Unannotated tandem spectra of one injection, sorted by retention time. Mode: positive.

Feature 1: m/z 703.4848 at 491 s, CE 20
**abundant** 184.071
**less abundant** 701.564
**low abundance** 185.076; 235.164; 352.247; 469.323

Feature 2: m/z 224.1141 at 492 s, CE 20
**abundant** 138.054; 144.064

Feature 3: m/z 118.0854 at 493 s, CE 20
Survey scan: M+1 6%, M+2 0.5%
**abundant** 118.086

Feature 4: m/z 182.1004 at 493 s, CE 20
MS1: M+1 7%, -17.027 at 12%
**abundant** 69.033

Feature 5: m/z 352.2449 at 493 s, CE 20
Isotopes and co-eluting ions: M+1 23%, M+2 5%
**abundant** 118.086
**less abundant** 235.165
**low abundance** 119.089; 187.071; 236.168

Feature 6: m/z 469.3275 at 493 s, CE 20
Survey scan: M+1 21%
**abundant** 118.086; 235.164
**less abundant** 352.246

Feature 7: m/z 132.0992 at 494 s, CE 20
**abundant** 84.081

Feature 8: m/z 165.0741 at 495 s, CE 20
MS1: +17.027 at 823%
**abundant** 120.079

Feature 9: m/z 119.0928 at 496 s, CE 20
**abundant** 118.086
**low abundance** 119.089

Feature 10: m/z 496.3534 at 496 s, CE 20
**abundant** 104.108; 184.071
**low abundance** 86.097; 105.111; 185.075; 258.110; 313.274; 478.329; 479.335; 494.325

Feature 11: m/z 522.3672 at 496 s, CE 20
**abundant** 104.108; 184.072; 520.340
**low abundance** 86.096; 105.111; 185.075; 258.111; 506.361

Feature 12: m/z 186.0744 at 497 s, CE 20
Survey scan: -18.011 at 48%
**abundant** 84.045

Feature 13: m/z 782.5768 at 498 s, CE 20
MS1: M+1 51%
**abundant** 184.071; 782.568
**less abundant** 118.086

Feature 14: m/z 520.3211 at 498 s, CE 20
**abundant** 104.108; 184.072
**low abundance** 502.330; 504.342

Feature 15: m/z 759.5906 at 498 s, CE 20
**abundant** 184.072

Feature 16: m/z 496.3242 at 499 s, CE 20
**abundant** 104.108; 184.072
**less abundant** 478.331
**low abundance** 86.097; 105.111; 185.075; 258.110; 313.275; 479.341; 494.326

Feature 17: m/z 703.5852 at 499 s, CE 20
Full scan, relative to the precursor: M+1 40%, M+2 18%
**abundant** 184.072; 703.578
**less abundant** 701.559
**low abundance** 185.075

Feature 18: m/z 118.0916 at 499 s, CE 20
**abundant** 72.081

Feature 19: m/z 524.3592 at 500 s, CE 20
**abundant** 104.108; 184.071; 522.357
**low abundance** 105.111; 185.075; 506.363

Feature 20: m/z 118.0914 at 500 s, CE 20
**abundant** 72.081

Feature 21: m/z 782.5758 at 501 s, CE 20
**abundant** 184.072; 782.571

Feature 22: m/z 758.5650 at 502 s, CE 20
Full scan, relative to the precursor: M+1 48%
**abundant** 184.071; 758.572

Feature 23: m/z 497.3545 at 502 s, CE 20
**abundant** 104.108; 184.071
**low abundance** 86.096; 105.110; 185.075; 186.077; 313.277; 478.335; 479.336

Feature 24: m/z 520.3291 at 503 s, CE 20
**abundant** 104.108; 184.071
**low abundance** 185.076

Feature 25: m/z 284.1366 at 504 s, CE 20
**abundant** 73.029; 87.044; 103.040; 282.103

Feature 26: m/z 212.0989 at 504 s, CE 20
**abundant** 212.094

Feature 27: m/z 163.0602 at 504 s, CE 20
**abundant** 120.081

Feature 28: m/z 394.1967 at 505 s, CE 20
**abundant** 235.107

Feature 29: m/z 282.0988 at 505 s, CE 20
**abundant** 73.029; 103.040; 282.103

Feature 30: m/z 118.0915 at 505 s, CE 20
**abundant** 72.081

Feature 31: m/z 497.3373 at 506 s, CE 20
**abundant** 104.108; 184.072
**less abundant** 497.344
**low abundance** 86.096; 105.111; 185.075; 258.109; 313.275; 478.331; 479.333

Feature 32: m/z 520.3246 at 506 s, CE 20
**abundant** 104.108; 184.071

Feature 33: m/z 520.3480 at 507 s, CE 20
**abundant** 104.108; 184.071
**low abundance** 504.347

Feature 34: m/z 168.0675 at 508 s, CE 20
**abundant** 120.081; 168.067

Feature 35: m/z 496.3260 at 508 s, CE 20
**abundant** 104.108; 184.071
**low abundance** 86.096; 105.112; 185.074; 258.109; 313.273; 478.330; 479.330; 494.326

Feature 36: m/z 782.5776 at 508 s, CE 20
**abundant** 184.071; 782.572

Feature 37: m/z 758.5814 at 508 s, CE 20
**abundant** 184.071; 758.572

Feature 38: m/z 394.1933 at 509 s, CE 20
**abundant** 235.106
**less abundant** 120.080

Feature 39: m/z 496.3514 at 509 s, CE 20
**abundant** 104.108; 184.072
**less abundant** 478.335
**low abundance** 86.097; 105.111; 185.075; 313.275; 479.334; 494.325

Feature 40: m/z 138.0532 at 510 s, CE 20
**abundant** 94.066; 138.054

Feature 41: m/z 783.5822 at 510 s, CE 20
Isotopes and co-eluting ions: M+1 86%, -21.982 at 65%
**abundant** 184.072; 783.573

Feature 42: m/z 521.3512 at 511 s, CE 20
**abundant** 104.108; 184.071
**less abundant** 521.345
**low abundance** 86.096; 185.076; 504.344; 506.361

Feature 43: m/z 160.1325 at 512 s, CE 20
**abundant** 114.127

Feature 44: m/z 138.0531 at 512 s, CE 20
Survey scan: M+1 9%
**abundant** 138.054
**less abundant** 92.050; 94.066

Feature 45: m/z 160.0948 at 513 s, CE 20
**abundant** 88.076; 114.127; 160.095
**less abundant** 112.111

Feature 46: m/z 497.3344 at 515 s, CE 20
**abundant** 104.107; 184.072
**less abundant** 478.330
**low abundance** 86.098; 105.111; 185.074; 258.110; 313.275

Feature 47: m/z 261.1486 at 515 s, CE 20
**abundant** 86.097; 132.101
**less abundant** 84.045; 130.048

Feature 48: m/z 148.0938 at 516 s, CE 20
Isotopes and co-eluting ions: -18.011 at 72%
**abundant** 74.024; 102.056; 102.092

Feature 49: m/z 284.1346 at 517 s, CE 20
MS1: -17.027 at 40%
**abundant** 103.039
**less abundant** 73.028; 103.075; 119.069; 221.100

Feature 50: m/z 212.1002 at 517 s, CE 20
**abundant** 212.094

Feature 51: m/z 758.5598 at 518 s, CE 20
**abundant** 184.071
**low abundance** 185.073; 756.555

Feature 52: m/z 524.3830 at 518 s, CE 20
**abundant** 104.108; 184.072; 522.357
**low abundance** 105.111; 185.074

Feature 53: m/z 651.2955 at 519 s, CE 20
**abundant** 376.188; 651.303

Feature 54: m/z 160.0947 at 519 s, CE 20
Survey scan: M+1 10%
**abundant** 160.095
**less abundant** 88.076; 114.128
**low abundance** 112.112

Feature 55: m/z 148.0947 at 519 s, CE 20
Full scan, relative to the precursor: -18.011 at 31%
**abundant** 74.024; 100.077; 102.055; 102.091

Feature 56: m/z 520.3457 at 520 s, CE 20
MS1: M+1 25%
**abundant** 104.108; 184.071; 520.341

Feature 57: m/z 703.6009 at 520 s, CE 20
**abundant** 184.072
**low abundance** 185.076; 701.562

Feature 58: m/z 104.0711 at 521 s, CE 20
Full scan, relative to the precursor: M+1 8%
**abundant** 104.071

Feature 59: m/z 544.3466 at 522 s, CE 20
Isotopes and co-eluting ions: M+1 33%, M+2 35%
**abundant** 544.345
**less abundant** 104.107; 184.074

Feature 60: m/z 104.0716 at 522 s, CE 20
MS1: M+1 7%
**abundant** 104.071

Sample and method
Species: Homo sapiens
Mass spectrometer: Bruker Impact II QqTOF
Sample: clinical group: compensated NAFLD-related cirrhosis; material: serum; method: HILIC; SeQuant ZIC-pHILIC Column; Bruker Impact II QqTOF; chromatography: HILIC; SeQuant ZIC-pHILIC Column
Dataset: Cirrhosis-related metabolomics study
Accession: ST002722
